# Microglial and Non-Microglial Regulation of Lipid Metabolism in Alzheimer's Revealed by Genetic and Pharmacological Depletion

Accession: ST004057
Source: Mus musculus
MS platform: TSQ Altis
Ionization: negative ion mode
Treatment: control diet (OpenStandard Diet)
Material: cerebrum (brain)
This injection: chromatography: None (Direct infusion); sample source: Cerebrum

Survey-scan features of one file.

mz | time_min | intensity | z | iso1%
913.6 | 0.33 | 3.7e4 | - | -
901.4 | 0.33 | 3.5e4 | - | -
606.3 | 0.35 | 8.3e4 | - | -
708.1 | 0.35 | 8.2e4 | - | -
894.5 | 0.35 | 6.8e4 | 1 | 70
778.2 | 0.35 | 6.8e4 | - | -
670.8 | 0.35 | 6.6e4 | - | -
681.3 | 0.35 | 6.4e4 | - | -
736.4 | 0.35 | 5.4e4 | - | -
828.5 | 0.35 | 4.8e4 | - | -
907.7 | 0.35 | 4.7e4 | - | -
925.7 | 0.35 | 4.0e4 | - | -
797.3 | 0.36 | 8.8e4 | - | -
685.4 | 0.36 | 8.1e4 | - | -
694.8 | 0.36 | 7.2e4 | - | -
649.9 | 0.36 | 7.0e4 | - | -
717.8 | 0.36 | 7.0e4 | - | -
735.3 | 0.36 | 6.7e4 | - | -
784.5 | 0.36 | 6.4e4 | - | -
859.2 | 0.36 | 6.0e4 | - | -
740.5 | 0.36 | 5.5e4 | - | -
908.6 | 0.36 | 4.9e4 | - | -
940.0 | 0.36 | 4.6e4 | - | -
701.9 | 0.37 | 7.5e4 | - | -
779.4 | 0.37 | 7.3e4 | - | -
716.5 | 0.37 | 7.0e4 | - | -
706.2 | 0.37 | 6.1e4 | - | -
975.2 | 0.37 | 5.7e4 | - | -
705.4 | 0.37 | 4.7e4 | - | -
866.5 | 0.37 | 4.3e4 | - | -
994.4 | 0.37 | 4.3e4 | - | -
925.0 | 0.37 | 3.6e4 | - | -
968.5 | 0.37 | 3.3e4 | - | -
839.0 | 0.37 | 3.2e4 | - | -
995.8 | 0.37 | 3.1e4 | - | -
673.0 | 0.39 | 9.9e4 | - | -
821.2 | 0.39 | 8.5e4 | - | -
633.7 | 0.39 | 7.8e4 | - | -
793.5 | 0.39 | 6.9e4 | - | -
671.5 | 0.39 | 6.1e4 | - | -
926.6 | 0.39 | 5.4e4 | - | -
930.4 | 0.39 | 5.2e4 | - | -
910.9 | 0.39 | 4.9e4 | - | -
939.5 | 0.39 | 3.9e4 | - | -
720.8 | 0.40 | 8.8e4 | - | -
783.6 | 0.40 | 7.2e4 | - | -
843.3 | 0.40 | 6.8e4 | - | -
654.5 | 0.40 | 6.8e4 | - | -
761.0 | 0.40 | 6.7e4 | - | -
758.4 | 0.40 | 6.4e4 | - | -
872.7 | 0.40 | 6.2e4 | - | -
996.6 | 0.40 | 5.0e4 | - | -
935.2 | 0.40 | 4.6e4 | 1 | 83
870.1 | 0.40 | 4.4e4 | - | -
988.5 | 0.40 | 3.5e4 | - | -
727.4 | 0.41 | 9.9e4 | - | -
629.3 | 0.41 | 9.3e4 | - | -
683.0 | 0.41 | 8.8e4 | - | -
666.9 | 0.41 | 8.1e4 | - | -
724.5 | 0.41 | 8.1e4 | - | -
679.8 | 0.41 | 7.1e4 | - | -
713.2 | 0.41 | 6.9e4 | - | -
741.9 | 0.41 | 6.8e4 | - | -
866.2 | 0.41 | 6.6e4 | - | -
924.6 | 0.41 | 6.0e4 | - | -
979.5 | 0.41 | 5.8e4 | - | -
848.9 | 0.41 | 5.5e4 | - | -
931.0 | 0.41 | 5.4e4 | - | -
952.4 | 0.41 | 5.3e4 | - | -
982.3 | 0.41 | 5.2e4 | - | -
898.8 | 0.41 | 5.1e4 | - | -
965.9 | 0.41 | 4.7e4 | - | -
933.3 | 0.41 | 4.7e4 | - | -
970.6 | 0.41 | 3.9e4 | - | -
897.8 | 0.41 | 3.3e4 | - | -
776.5 | 0.43 | 9.8e4 | - | -
750.0 | 0.43 | 8.5e4 | - | -
764.1 | 0.43 | 8.0e4 | - | -
641.0 | 0.43 | 7.5e4 | - | -
655.9 | 0.43 | 7.2e4 | - | -
733.1 | 0.43 | 7.0e4 | - | -
999.0 | 0.43 | 6.2e4 | - | -
647.2 | 0.43 | 5.9e4 | - | -
943.5 | 0.43 | 5.1e4 | - | -
815.2 | 0.43 | 5.0e4 | - | -
757.0 | 0.43 | 4.8e4 | - | -
929.6 | 0.43 | 4.4e4 | - | -
813.3 | 0.43 | 4.4e4 | - | -
726.7 | 0.44 | 1.1e5 | - | -
749.4 | 0.44 | 8.3e4 | - | -
804.2 | 0.44 | 7.2e4 | - | -
877.9 | 0.44 | 6.8e4 | 1 | 80
830.2 | 0.44 | 6.8e4 | - | -
849.3 | 0.44 | 6.7e4 | - | -
720.0 | 0.44 | 6.2e4 | - | -
817.0 | 0.44 | 5.7e4 | - | -
990.6 | 0.44 | 5.5e4 | - | -
912.6 | 0.44 | 5.3e4 | - | -
985.8 | 0.44 | 4.5e4 | - | -
922.6 | 0.44 | 4.5e4 | - | -
997.2 | 0.44 | 4.4e4 | - | -
792.5 | 0.45 | 1.2e5 | - | -
746.0 | 0.45 | 1.1e5 | - | -
645.0 | 0.45 | 8.9e4 | - | -
649.3 | 0.45 | 8.3e4 | - | -
759.5 | 0.45 | 7.3e4 | - | -
716.0 | 0.45 | 7.3e4 | - | -
726.1 | 0.45 | 7.3e4 | - | -
685.6 | 0.45 | 6.9e4 | - | -
612.2 | 0.45 | 6.8e4 | - | -
642.3 | 0.45 | 6.6e4 | - | -
856.4 | 0.45 | 6.0e4 | - | -
803.1 | 0.45 | 5.9e4 | - | -
637.5 | 0.45 | 5.8e4 | - | -
874.7 | 0.45 | 5.7e4 | - | -
614.4 | 0.45 | 5.6e4 | - | -
624.9 | 0.47 | 8.8e4 | - | -
676.6 | 0.47 | 6.9e4 | - | -
702.4 | 0.47 | 6.7e4 | - | -
737.2 | 0.47 | 6.4e4 | - | -
966.8 | 0.47 | 6.4e4 | - | -
807.4 | 0.47 | 6.0e4 | - | -
920.8 | 0.47 | 5.3e4 | - | -
916.6 | 0.47 | 4.7e4 | - | -
846.3 | 0.47 | 4.7e4 | - | -
928.8 | 0.47 | 4.2e4 | - | -
675.6 | 0.48 | 8.3e4 | - | -
765.0 | 0.48 | 8.2e4 | - | -
640.7 | 0.48 | 7.5e4 | - | -
682.7 | 0.48 | 7.1e4 | - | -
850.2 | 0.48 | 6.5e4 | - | -
818.0 | 0.48 | 6.4e4 | - | -
855.7 | 0.48 | 6.3e4 | - | -
812.7 | 0.48 | 6.3e4 | - | -
738.5 | 0.48 | 6.1e4 | - | -
674.7 | 0.48 | 6.0e4 | - | -
814.3 | 0.48 | 5.8e4 | - | -
647.8 | 0.48 | 5.5e4 | - | -
784.9 | 0.48 | 5.4e4 | - | -
918.3 | 0.48 | 5.1e4 | - | -
925.3 | 0.48 | 4.8e4 | - | -
917.6 | 0.48 | 4.6e4 | - | -
943.9 | 0.48 | 4.2e4 | - | -
694.1 | 0.49 | 9.2e4 | - | -
665.5 | 0.49 | 7.5e4 | 1 | 66
760.3 | 0.49 | 6.9e4 | - | -
619.3 | 0.49 | 6.7e4 | - | -
658.8 | 0.49 | 6.6e4 | - | -
966.2 | 0.49 | 6.2e4 | - | -
629.7 | 0.49 | 5.9e4 | - | -
625.3 | 0.49 | 5.9e4 | - | -
668.2 | 0.49 | 5.7e4 | - | -
880.4 | 0.49 | 5.5e4 | - | -
868.2 | 0.49 | 5.4e4 | - | -
969.2 | 0.49 | 4.8e4 | - | -
953.7 | 0.49 | 4.4e4 | - | -
961.3 | 0.49 | 4.0e4 | - | -
923.9 | 0.49 | 3.3e4 | - | -
621.1 | 0.51 | 1.0e5 | - | -
793.1 | 0.51 | 7.4e4 | - | -
783.1 | 0.51 | 6.9e4 | - | -
717.3 | 0.51 | 6.9e4 | - | -
823.1 | 0.51 | 6.5e4 | - | -
866.6 | 0.51 | 6.4e4 | - | -
741.5 | 0.51 | 6.4e4 | - | -
721.6 | 0.51 | 5.8e4 | - | -
821.7 | 0.51 | 5.7e4 | - | -
811.7 | 0.51 | 5.3e4 | - | -
712.6 | 0.51 | 5.3e4 | - | -
993.4 | 0.51 | 5.1e4 | - | -
800.3 | 0.51 | 5.1e4 | - | -
882.2 | 0.51 | 5.0e4 | - | -
945.7 | 0.51 | 4.8e4 | - | -
825.8 | 0.51 | 4.4e4 | - | -
999.5 | 0.51 | 4.4e4 | - | -
989.4 | 0.51 | 4.3e4 | - | -
748.3 | 0.52 | 1.3e5 | - | -
798.7 | 0.52 | 9.5e4 | - | -
711.0 | 0.52 | 8.0e4 | - | -
700.7 | 0.52 | 8.0e4 | - | -
750.8 | 0.52 | 7.7e4 | - | -
846.8 | 0.52 | 7.5e4 | - | -
649.8 | 0.52 | 7.4e4 | - | -
722.8 | 0.52 | 7.4e4 | - | -
655.3 | 0.52 | 7.3e4 | - | -
698.4 | 0.52 | 6.6e4 | - | -
909.2 | 0.52 | 5.2e4 | - | -
931.5 | 0.52 | 4.5e4 | - | -
842.0 | 0.52 | 3.9e4 | - | -
825.0 | 0.52 | 3.6e4 | - | -
603.2 | 0.53 | 7.7e4 | - | -
674.9 | 0.53 | 7.7e4 | - | -
630.6 | 0.53 | 5.7e4 | - | -
759.8 | 0.53 | 5.4e4 | - | -
960.9 | 0.53 | 5.2e4 | - | -
960.0 | 0.53 | 5.0e4 | - | -
713.6 | 0.53 | 5.0e4 | - | -
979.1 | 0.53 | 4.8e4 | 1 | 90
851.0 | 0.53 | 4.3e4 | - | -
974.6 | 0.53 | 4.1e4 | - | -
730.8 | 0.55 | 8.3e4 | - | -
634.4 | 0.55 | 8.3e4 | - | -
740.9 | 0.55 | 8.2e4 | - | -
838.0 | 0.55 | 7.0e4 | - | -
752.4 | 0.55 | 7.0e4 | - | -
770.1 | 0.55 | 6.7e4 | - | -
832.2 | 0.55 | 6.2e4 | - | -
867.2 | 0.55 | 4.6e4 | - | -
917.2 | 0.55 | 4.4e4 | - | -
956.5 | 0.55 | 4.4e4 | 1 | 86
955.2 | 0.55 | 3.9e4 | - | -
796.4 | 0.56 | 9.9e4 | - | -
604.7 | 0.56 | 9.4e4 | - | -
622.1 | 0.56 | 7.8e4 | - | -
614.6 | 0.56 | 7.5e4 | - | -
612.6 | 0.56 | 7.0e4 | - | -
881.8 | 0.56 | 6.2e4 | - | -
811.4 | 0.56 | 6.1e4 | - | -
711.9 | 0.56 | 6.1e4 | - | -
663.8 | 0.56 | 6.0e4 | - | -
893.2 | 0.56 | 5.9e4 | - | -
736.4 | 0.56 | 5.9e4 | - | -
859.5 | 0.56 | 5.8e4 | - | -
771.7 | 0.56 | 5.2e4 | - | -
975.6 | 0.56 | 4.6e4 | - | -
888.2 | 0.57 | 7.9e4 | 1 | 77
827.1 | 0.57 | 7.2e4 | - | -
780.0 | 0.57 | 6.7e4 | - | -
620.8 | 0.57 | 6.4e4 | - | -
968.9 | 0.57 | 4.5e4 | - | -
727.9 | 0.59 | 9.4e4 | - | -
728.7 | 0.59 | 7.9e4 | 1 | 70
648.2 | 0.59 | 7.1e4 | - | -
684.7 | 0.59 | 7.0e4 | - | -
623.8 | 0.59 | 6.9e4 | - | -
773.1 | 0.59 | 6.8e4 | - | -
643.5 | 0.59 | 6.1e4 | - | -
652.1 | 0.59 | 6.1e4 | - | -
755.9 | 0.59 | 6.0e4 | - | -
883.9 | 0.59 | 6.0e4 | - | -
803.8 | 0.59 | 5.7e4 | - | -
625.5 | 0.59 | 4.6e4 | - | -
934.8 | 0.59 | 4.5e4 | - | -
814.0 | 0.59 | 3.9e4 | - | -
981.9 | 0.59 | 3.7e4 | - | -
655.0 | 0.60 | 8.3e4 | - | -
726.0 | 0.60 | 7.9e4 | - | -
747.1 | 0.60 | 7.8e4 | - | -
720.5 | 0.60 | 7.4e4 | - | -
807.8 | 0.60 | 6.9e4 | - | -
661.1 | 0.60 | 6.8e4 | - | -
855.0 | 0.60 | 6.2e4 | - | -
914.1 | 0.60 | 5.7e4 | - | -
799.1 | 0.60 | 5.5e4 | - | -
682.3 | 0.60 | 5.3e4 | - | -
913.2 | 0.60 | 5.1e4 | - | -
910.3 | 0.60 | 5.0e4 | - | -
757.3 | 0.60 | 5.0e4 | - | -
852.0 | 0.60 | 4.8e4 | - | -
970.4 | 0.60 | 4.7e4 | - | -
802.7 | 0.60 | 4.6e4 | - | -
856.8 | 0.60 | 4.6e4 | - | -
853.3 | 0.60 | 4.5e4 | - | -
961.9 | 0.60 | 3.9e4 | - | -
615.6 | 0.60 | 3.5e4 | - | -
751.5 | 0.61 | 9.4e4 | - | -
644.1 | 0.61 | 8.1e4 | - | -
709.9 | 0.61 | 7.7e4 | - | -
832.5 | 0.61 | 7.1e4 | - | -
738.5 | 0.61 | 6.9e4 | - | -
665.7 | 0.61 | 6.5e4 | - | -
874.7 | 0.61 | 6.4e4 | 1 | 81
824.5 | 0.61 | 6.2e4 | - | -
872.0 | 0.61 | 5.6e4 | - | -
925.8 | 0.61 | 5.3e4 | - | -
981.6 | 0.61 | 4.4e4 | - | -
899.2 | 0.61 | 4.2e4 | - | -
992.0 | 0.61 | 4.1e4 | - | -
893.9 | 0.61 | 3.7e4 | - | -
996.1 | 0.61 | 3.6e4 | - | -
662.6 | 0.63 | 9.0e4 | - | -
762.4 | 0.63 | 8.3e4 | - | -
675.3 | 0.63 | 7.5e4 | - | -
670.1 | 0.63 | 7.2e4 | - | -
733.0 | 0.63 | 6.6e4 | - | -
699.1 | 0.63 | 6.5e4 | - | -
892.4 | 0.63 | 5.3e4 | - | -
968.1 | 0.63 | 5.1e4 | - | -
631.5 | 0.63 | 5.0e4 | - | -
936.1 | 0.63 | 4.8e4 | - | -
830.3 | 0.63 | 4.6e4 | - | -
847.8 | 0.63 | 3.9e4 | - | -
899.5 | 0.63 | 3.9e4 | - | -
949.5 | 0.63 | 3.7e4 | - | -
903.6 | 0.63 | 3.2e4 | - | -
679.7 | 0.64 | 9.2e4 | - | -
777.0 | 0.64 | 7.3e4 | - | -
716.9 | 0.64 | 7.0e4 | - | -
640.3 | 0.64 | 6.8e4 | - | -
724.5 | 0.64 | 6.6e4 | - | -
658.8 | 0.64 | 6.4e4 | - | -
697.0 | 0.64 | 6.0e4 | - | -
734.5 | 0.64 | 5.9e4 | - | -
826.2 | 0.64 | 5.5e4 | - | -
741.3 | 0.64 | 5.5e4 | - | -
668.5 | 0.64 | 5.4e4 | - | -
870.9 | 0.64 | 5.4e4 | - | -
950.8 | 0.64 | 4.8e4 | - | -
798.3 | 0.64 | 4.7e4 | - | -
912.6 | 0.64 | 4.5e4 | - | -
789.1 | 0.65 | 8.6e4 | - | -
737.6 | 0.65 | 8.4e4 | - | -
960.5 | 0.65 | 8.0e4 | - | -
657.4 | 0.65 | 7.8e4 | - | -
884.7 | 0.65 | 7.4e4 | - | -
732.7 | 0.65 | 7.0e4 | - | -
628.6 | 0.65 | 6.5e4 | - | -
735.7 | 0.65 | 6.4e4 | - | -
647.3 | 0.65 | 6.3e4 | - | -
945.3 | 0.65 | 6.1e4 | - | -
740.2 | 0.65 | 5.8e4 | - | -
993.3 | 0.65 | 5.0e4 | - | -
871.6 | 0.65 | 4.8e4 | - | -
895.8 | 0.65 | 4.4e4 | - | -
997.8 | 0.65 | 3.9e4 | - | -
750.1 | 0.67 | 1.0e5 | - | -
841.0 | 0.67 | 8.4e4 | - | -
927.2 | 0.67 | 7.5e4 | - | -
887.8 | 0.67 | 7.4e4 | - | -
627.1 | 0.67 | 6.9e4 | - | -
792.8 | 0.67 | 6.5e4 | - | -
756.3 | 0.67 | 6.0e4 | - | -
926.2 | 0.67 | 5.7e4 | - | -
828.4 | 0.67 | 5.2e4 | - | -
695.9 | 0.67 | 5.0e4 | - | -
989.4 | 0.67 | 5.0e4 | - | -
931.9 | 0.67 | 4.5e4 | - | -
964.3 | 0.67 | 3.9e4 | - | -
673.1 | 0.68 | 1.1e5 | - | -
620.0 | 0.68 | 9.3e4 | - | -
618.3 | 0.68 | 8.6e4 | - | -
601.8 | 0.68 | 8.2e4 | - | -
756.7 | 0.68 | 7.8e4 | - | -
821.0 | 0.68 | 7.7e4 | - | -
661.9 | 0.68 | 7.1e4 | - | -
704.4 | 0.68 | 7.1e4 | - | -
844.4 | 0.68 | 6.5e4 | - | -
986.9 | 0.68 | 6.5e4 | - | -
858.9 | 0.68 | 6.3e4 | - | -
690.8 | 0.68 | 6.2e4 | - | -
807.1 | 0.68 | 6.0e4 | - | -
731.2 | 0.68 | 5.4e4 | - | -
951.0 | 0.68 | 5.0e4 | - | -
897.0 | 0.68 | 4.8e4 | - | -
855.7 | 0.68 | 4.8e4 | - | -
982.6 | 0.68 | 4.6e4 | 1 | 99
985.8 | 0.68 | 4.0e4 | - | -
976.3 | 0.68 | 3.8e4 | - | -
609.4 | 0.69 | 9.0e4 | - | -
749.0 | 0.69 | 8.0e4 | - | -
736.7 | 0.69 | 6.6e4 | - | -
669.4 | 0.69 | 5.9e4 | - | -
697.3 | 0.69 | 5.2e4 | - | -
953.8 | 0.69 | 4.8e4 | - | -
636.4 | 0.69 | 4.7e4 | - | -
902.2 | 0.69 | 4.5e4 | - | -
867.8 | 0.69 | 3.8e4 | - | -
891.2 | 0.69 | 3.7e4 | - | -
657.9 | 0.71 | 9.1e4 | - | -
765.4 | 0.71 | 8.5e4 | - | -
780.9 | 0.71 | 7.6e4 | - | -
877.2 | 0.71 | 7.3e4 | - | -
769.2 | 0.71 | 7.0e4 | - | -
861.4 | 0.71 | 6.7e4 | - | -
614.2 | 0.71 | 6.7e4 | - | -
934.3 | 0.71 | 6.4e4 | - | -
995.8 | 0.71 | 5.8e4 | - | -
929.8 | 0.71 | 5.6e4 | - | -
869.0 | 0.71 | 5.4e4 | - | -
643.2 | 0.71 | 5.3e4 | - | -
940.5 | 0.71 | 5.1e4 | - | -
831.3 | 0.71 | 4.3e4 | - | -
726.6 | 0.72 | 1.5e5 | - | -
701.3 | 0.72 | 7.6e4 | - | -
863.1 | 0.72 | 7.0e4 | - | -
770.1 | 0.72 | 5.8e4 | - | -
941.6 | 0.72 | 5.6e4 | - | -
902.9 | 0.72 | 5.4e4 | - | -
801.6 | 0.72 | 5.4e4 | - | -
630.6 | 0.72 | 4.7e4 | - | -
825.8 | 0.72 | 3.9e4 | - | -
897.5 | 0.72 | 3.6e4 | - | -
976.8 | 0.72 | 3.2e4 | - | -
621.1 | 0.73 | 7.8e4 | - | -
819.0 | 0.73 | 6.9e4 | - | -
707.6 | 0.73 | 5.9e4 | - | -
969.2 | 0.73 | 5.0e4 | - | -
992.0 | 0.73 | 4.9e4 | 1 | 73
872.6 | 0.73 | 4.3e4 | - | -
855.3 | 0.73 | 4.1e4 | - | -
